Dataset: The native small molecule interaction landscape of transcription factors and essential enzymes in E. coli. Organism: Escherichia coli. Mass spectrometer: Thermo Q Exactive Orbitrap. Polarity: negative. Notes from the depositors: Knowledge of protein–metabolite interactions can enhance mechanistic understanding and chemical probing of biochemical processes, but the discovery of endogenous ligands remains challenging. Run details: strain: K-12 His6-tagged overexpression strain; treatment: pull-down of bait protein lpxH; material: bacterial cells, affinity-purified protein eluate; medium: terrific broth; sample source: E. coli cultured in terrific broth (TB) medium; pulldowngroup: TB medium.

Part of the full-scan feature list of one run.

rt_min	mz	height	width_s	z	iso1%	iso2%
1.01	212.000	2.4e5	6	-	-	-
1.01	375.923	2.3e5	5	-	-	-
1.01	116.906	2.2e5	9	-	-	-
1.01	118.903	2.2e5	7	-	-	-
1.01	351.889	2.1e5	8	-	-	-
1.01	330.880	1.9e5	28	-	-	-
1.01	292.903	1.9e5	6	-	-	-
1.01	335.171	1.6e5	6	-	-	-
1.01	498.818	1.5e5	20	-	-	-
1.01	317.160	1.4e5	5	-	-	-
1.01	145.086	1.4e5	11	-	-	-
1.01	162.893	1.3e5	7	-	-	-
1.03	212.972	2.9e6	11	-	-	-
1.03	277.972	1.2e6	7	-	-	-
1.03	317.964	1.0e6	7	-	-	-
1.03	280.960	6.1e5	9	-	-	-
1.03	395.879	3.8e5	9	-	-	-
1.03	320.953	3.7e5	8	-	-	-
1.03	329.907	3.5e5	11	-	-	-
1.03	501.843	2.7e5	11	-	-	-
1.03	448.935	2.6e5	7	-	-	-
1.03	250.108	2.5e5	8	-	-	-
1.03	435.871	2.3e5	12	-	-	-
1.03	342.971	2.2e5	5	-	-	-
1.03	294.976	2.1e5	6	-	-	-
1.03	629.790	2.1e5	8	-	-	-
1.03	109.996	2.0e5	9	-	-	-
1.03	776.718	1.9e5	15	-	-	-
1.03	283.949	1.7e5	9	-	-	-
1.03	542.808	1.7e5	21	-	-	-
1.03	460.878	1.7e5	5	-	-	-
1.03	648.772	1.6e5	21	-	-	-
1.03	243.160	1.5e5	6	-	-	-
1.03	604.783	1.5e5	19	-	-	-
1.03	735.754	1.4e5	11	-	-	-
1.05	252.965	4.1e6	9	-	-	-
1.05	318.937	3.3e6	9	-	-	-
1.05	215.961	1.2e6	13	-	-	-
1.05	423.929	1.1e6	8	-	-	-
1.05	383.936	1.0e6	8	-	-	-
1.05	489.900	6.7e5	8	-	-	-
1.05	147.973	6.0e5	13	-	-	-
1.05	386.924	4.9e5	9	-	-	-
1.05	529.893	4.5e5	8	-	-	-
1.05	335.941	4.3e5	11	-	-	-
1.05	988.646	3.9e5	15	-	-	-
1.05	469.171	3.8e5	8	-	-	-
1.05	595.865	3.2e5	7	-	-	-
1.05	488.928	3.1e5	6	-	-	-
1.05	140.107	3.0e5	7	-	-	-
1.05	242.176	2.8e5	8	-	-	-
1.05	463.921	2.8e5	7	-	-	-
1.05	382.963	2.5e5	7	-	-	-
1.05	489.140	2.2e5	5	-	-	-
1.05	491.916	1.9e5	5	-	-	-
1.05	451.924	1.8e5	6	-	-	-
1.05	165.984	1.7e5	12	-	-	-
1.05	283.118	1.7e5	7	-	-	-
1.05	554.899	1.6e5	5	-	-	-
1.05	192.077	1.3e5	6	-	-	-
1.05	334.968	1.3e5	5	-	-	-
1.07	135.044	9.7e6	9	1	8	-
1.07	358.930	2.9e6	9	-	-	-
1.07	255.954	1.7e6	12	-	-	-
1.07	143.107	1.4e6	13	1	10	-
1.07	530.866	1.1e6	9	-	-	-
1.07	184.097	9.6e5	9	-	-	-
1.07	171.138	8.2e5	20	1	16	-
1.07	426.917	6.4e5	9	-	-	-
1.07	269.969	5.2e5	11	-	-	-
1.07	398.922	4.8e5	9	-	-	-
1.07	676.823	4.6e5	8	-	-	-
1.07	292.958	4.5e5	9	-	-	-
1.07	229.977	4.4e5	11	-	-	-
1.07	742.795	4.0e5	8	-	-	-
1.07	492.889	3.7e5	8	-	-	-
1.07	661.771	3.7e5	15	-	-	-
1.07	324.914	2.8e5	13	-	-	-
1.07	225.007	2.4e5	12	-	-	-
1.07	154.993	2.0e5	11	-	-	-
1.07	440.933	2.0e5	6	-	-	-
1.07	108.995	1.8e5	9	-	-	-
1.07	635.857	1.7e5	5	-	-	-
1.07	241.974	1.6e5	8	-	-	-
1.07	449.202	1.4e5	7	-	-	-
1.07	971.683	1.3e5	11	-	-	-
1.07	127.001	1.3e5	16	-	-	-
1.09	293.931	7.4e6	12	1	2	2
1.09	359.902	6.6e6	12	1	4	3
1.09	227.958	5.1e6	13	-	-	-
1.09	187.966	4.6e6	13	-	-	-
1.09	253.938	2.7e6	13	-	-	-
1.09	424.901	2.4e6	8	-	-	-
1.09	505.859	2.3e6	12	1	7	-
1.09	571.831	1.7e6	11	1	7	-
1.09	464.894	1.6e6	9	-	-	-
1.09	611.823	1.3e6	11	-	-	-
1.09	321.925	1.3e6	12	-	-	-
1.09	361.918	1.2e6	11	-	-	-
1.09	427.889	1.1e6	11	-	-	-
